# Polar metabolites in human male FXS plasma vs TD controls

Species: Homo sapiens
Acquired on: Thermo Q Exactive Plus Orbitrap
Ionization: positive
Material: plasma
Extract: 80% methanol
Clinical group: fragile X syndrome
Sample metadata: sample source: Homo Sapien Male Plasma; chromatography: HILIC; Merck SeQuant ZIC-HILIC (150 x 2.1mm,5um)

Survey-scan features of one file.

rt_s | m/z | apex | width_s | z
326 | 95.061 | 1.3e6 | 16 | -
326 | 140.118 | 1.1e6 | 17 | -
326 | 161.092 | 5.0e5 | 16 | -
328 | 76.076 | 1.4e7 | 13 | 1
328 | 74.097 | 4.6e6 | 29 | -
328 | 87.092 | 9.7e5 | 44 | -
328 | 111.092 | 7.8e5 | 99 | -
329 | 88.076 | 6.9e6 | 19 | -
329 | 105.102 | 5.5e6 | 54 | -
329 | 151.144 | 1.6e6 | 11 | -
329 | 202.118 | 1.5e6 | 17 | -
332 | 186.112 | 4.9e6 | 13 | 1
332 | 85.029 | 1.1e6 | 13 | -
332 | 126.103 | 7.4e5 | 36 | -
334 | 204.123 | 1.0e8 | 16 | 1
334 | 84.081 | 3.7e6 | 4 | -
334 | 168.069 | 1.6e6 | 7 | -
334 | 162.112 | 6.7e5 | 13 | -
335 | 193.154 | 3.1e6 | 13 | 1
335 | 123.055 | 2.7e6 | 26 | -
335 | 106.086 | 1.8e6 | 13 | -
335 | 239.106 | 1.2e6 | 13 | -
335 | 118.099 | 7.5e5 | 11 | -
336 | 130.086 | 1.3e7 | 13 | 1
336 | 139.119 | 9.8e5 | 14 | -
336 | 204.131 | 5.1e5 | 10 | -
338 | 86.097 | 1.4e7 | 10 | 1
338 | 88.076 | 6.8e6 | 10 | -
338 | 84.081 | 4.4e6 | 9 | 1
338 | 118.082 | 3.4e6 | 9 | 1
338 | 118.080 | 1.2e6 | 14 | 1
338 | 141.102 | 1.0e6 | 71 | -
338 | 92.111 | 7.5e5 | 13 | -
339 | 118.095 | 1.1e6 | 17 | -
339 | 118.078 | 1.1e6 | 4 | -
339 | 118.075 | 5.7e5 | 11 | -
341 | 118.127 | 8.5e5 | 17 | -
342 | 156.042 | 4.6e6 | 20 | 1
342 | 257.147 | 3.6e6 | 11 | 1
342 | 273.121 | 2.4e6 | 14 | -
342 | 221.186 | 5.3e5 | 13 | -
344 | 118.086 | 7.2e8 | 17 | 1
344 | 119.090 | 4.0e7 | 17 | 1
344 | 104.107 | 9.6e6 | 49 | -
344 | 74.097 | 4.6e6 | 9 | -
344 | 235.165 | 3.7e6 | 10 | 1
344 | 140.068 | 1.7e6 | 16 | -
344 | 127.123 | 1.2e6 | 7 | -
345 | 130.086 | 5.4e6 | 9 | -
346 | 150.058 | 6.5e6 | 16 | 1
346 | 118.090 | 3.7e6 | 18 | -
346 | 118.073 | 1.7e6 | 10 | -
346 | 118.078 | 1.2e6 | 11 | -
346 | 118.093 | 1.0e6 | 16 | -
346 | 118.097 | 9.5e5 | 9 | -
346 | 118.096 | 8.1e5 | 14 | -
348 | 133.032 | 2.6e6 | 16 | 1
348 | 104.053 | 7.5e5 | 10 | -
348 | 118.077 | 6.3e5 | 10 | -
349 | 188.070 | 3.0e7 | 14 | 1
349 | 205.097 | 1.7e7 | 14 | 1
349 | 234.077 | 2.4e6 | 86 | -
349 | 146.060 | 1.4e6 | 16 | 1
349 | 156.072 | 9.4e5 | 16 | -
349 | 159.091 | 9.0e5 | 14 | -
349 | 249.061 | 7.6e5 | 16 | -
349 | 227.079 | 6.9e5 | 10 | -
349 | 118.046 | 6.5e5 | 13 | -
349 | 132.081 | 5.3e5 | 16 | -
352 | 140.118 | 1.3e6 | 28 | 1
352 | 144.081 | 7.0e5 | 17 | -
352 | 118.066 | 5.6e5 | 21 | -
354 | 138.102 | 2.1e6 | 50 | -
356 | 130.159 | 1.7e6 | 31 | 1
358 | 88.076 | 8.1e6 | 16 | -
359 | 123.055 | 3.0e6 | 24 | -
359 | 139.050 | 1.4e6 | 14 | 1
361 | 138.055 | 1.4e7 | 14 | 1
361 | 119.016 | 4.5e6 | 14 | 1
361 | 136.043 | 6.8e5 | 14 | -
364 | 74.097 | 5.5e6 | 19 | -
365 | 186.112 | 7.1e5 | 17 | 1
366 | 157.061 | 2.3e6 | 14 | 1
366 | 127.087 | 1.2e6 | 47 | -
368 | 140.118 | 1.6e6 | 10 | -
368 | 87.092 | 1.5e6 | 26 | -
368 | 141.102 | 1.1e6 | 83 | 1
368 | 111.055 | 5.2e5 | 20 | -
369 | 122.081 | 1.1e7 | 44 | -
369 | 104.118 | 2.4e6 | 56 | -
369 | 120.066 | 1.2e6 | 14 | -
369 | 144.982 | 6.7e5 | 103 | -
371 | 88.076 | 8.7e6 | 29 | -
372 | 105.102 | 7.5e6 | 56 | -
372 | 74.097 | 5.8e6 | 19 | -
372 | 127.087 | 1.2e6 | 7 | -
372 | 282.119 | 1.2e6 | 17 | 1
372 | 115.123 | 9.5e5 | 40 | -
374 | 104.071 | 1.1e7 | 6 | -
374 | 126.103 | 1.2e6 | 29 | -
375 | 140.118 | 1.6e6 | 10 | -
376 | 138.102 | 2.6e6 | 23 | -
376 | 148.097 | 1.3e6 | 19 | 1
376 | 115.087 | 1.2e6 | 33 | -
378 | 84.081 | 1.6e6 | 6 | -
378 | 168.069 | 1.1e6 | 53 | 1
379 | 104.071 | 1.4e7 | 11 | 1
379 | 136.062 | 6.6e6 | 84 | -
379 | 130.159 | 9.4e5 | 9 | -
381 | 72.081 | 1.3e7 | 6 | -
381 | 113.107 | 3.3e6 | 39 | -
382 | 205.118 | 9.5e5 | 19 | 1
382 | 100.112 | 6.7e5 | 80 | -
384 | 124.087 | 5.4e6 | 23 | -
384 | 74.097 | 5.1e6 | 6 | -
384 | 104.118 | 2.3e6 | 10 | -
384 | 129.102 | 1.4e6 | 37 | -
385 | 72.081 | 2.7e7 | 13 | -
385 | 140.118 | 1.7e6 | 11 | -
385 | 194.117 | 1.4e6 | 140 | -
385 | 127.087 | 1.2e6 | 13 | 1
385 | 109.076 | 5.3e5 | 20 | -
386 | 130.086 | 3.5e7 | 13 | 1
386 | 84.081 | 7.9e6 | 13 | 1
386 | 131.090 | 2.2e6 | 13 | 1
386 | 76.095 | 4.9e5 | 13 | -
388 | 72.081 | 2.5e7 | 9 | 1
388 | 123.103 | 6.6e5 | 13 | -
389 | 86.097 | 1.6e6 | 13 | -
389 | 90.092 | 1.5e6 | 56 | -
389 | 194.084 | 7.6e5 | 50 | -
391 | 88.076 | 8.4e6 | 23 | -
391 | 138.102 | 3.9e6 | 20 | -
391 | 146.081 | 3.8e6 | 13 | 1
391 | 113.107 | 3.6e6 | 13 | -
391 | 171.113 | 3.4e6 | 285 | -
391 | 129.102 | 1.5e6 | 23 | 1
391 | 144.102 | 1.1e6 | 16 | 1
395 | 123.055 | 3.1e6 | 23 | -
395 | 121.087 | 1.1e6 | 4 | -
396 | 71.069 | 9.0e5 | 6 | -
396 | 117.068 | 5.0e5 | 4 | -
398 | 124.087 | 2.6e6 | 6 | -
398 | 147.113 | 1.8e6 | 26 | -
398 | 154.134 | 5.8e5 | 107 | -
401 | 160.034 | 5.3e5 | 14 | -
402 | 116.071 | 3.1e8 | 14 | 1
402 | 121.087 | 4.6e6 | 14 | -
402 | 74.079 | 5.6e5 | 14 | -
404 | 70.066 | 2.1e7 | 9 | 1
404 | 203.139 | 1.5e6 | 16 | 1
405 | 90.092 | 2.3e6 | 20 | 1
405 | 72.081 | 2.0e6 | 10 | -
405 | 126.103 | 1.9e6 | 27 | -
405 | 117.068 | 1.2e6 | 13 | -
405 | 116.058 | 7.3e5 | 9 | -
405 | 157.097 | 7.3e5 | 19 | -
405 | 160.097 | 6.0e5 | 17 | -
406 | 70.066 | 1.9e7 | 10 | -
406 | 86.097 | 1.3e6 | 11 | -
406 | 189.123 | 6.6e5 | 14 | -
406 | 188.101 | 4.9e5 | 14 | -
408 | 170.092 | 4.1e7 | 16 | 1
408 | 182.081 | 6.2e6 | 16 | 1
408 | 138.102 | 4.4e6 | 19 | 1
408 | 125.071 | 2.7e6 | 31 | 1
408 | 136.076 | 2.2e6 | 10 | 1
408 | 224.128 | 2.2e6 | 154 | -
408 | 250.051 | 2.1e6 | 40 | -
408 | 165.054 | 1.8e6 | 16 | 1
408 | 95.061 | 1.2e6 | 34 | -
408 | 123.044 | 1.0e6 | 13 | -
408 | 139.123 | 7.3e5 | 188 | -
408 | 203.175 | 7.1e5 | 87 | -
408 | 241.154 | 5.9e5 | 14 | 1
408 | 147.044 | 5.9e5 | 13 | -
408 | 97.076 | 5.2e5 | 69 | -
408 | 179.154 | 5.0e5 | 14 | -
408 | 128.118 | 4.9e5 | 67 | -
409 | 113.108 | 3.5e6 | 24 | -
409 | 124.087 | 2.5e6 | 31 | -
409 | 145.133 | 6.3e5 | 19 | -
409 | 119.049 | 5.4e5 | 17 | -
414 | 87.092 | 1.5e6 | 30 | -
414 | 139.018 | 4.9e5 | 94 | -
415 | 205.118 | 7.4e6 | 13 | 1
415 | 131.118 | 1.3e6 | 20 | 1
416 | 126.103 | 2.0e6 | 14 | 1
416 | 143.081 | 1.9e6 | 13 | 1
418 | 88.076 | 9.0e6 | 11 | -
418 | 105.102 | 7.8e6 | 24 | -
418 | 229.154 | 5.4e6 | 13 | 1
418 | 130.159 | 9.6e5 | 56 | -
418 | 123.040 | 8.6e5 | 100 | -
419 | 74.097 | 5.8e6 | 40 | -
421 | 249.108 | 2.1e6 | 17 | 1
421 | 146.117 | 1.4e6 | 4 | -
421 | 233.124 | 6.1e5 | 14 | -
422 | 300.107 | 1.7e6 | 13 | 1
422 | 162.102 | 9.8e5 | 16 | 1
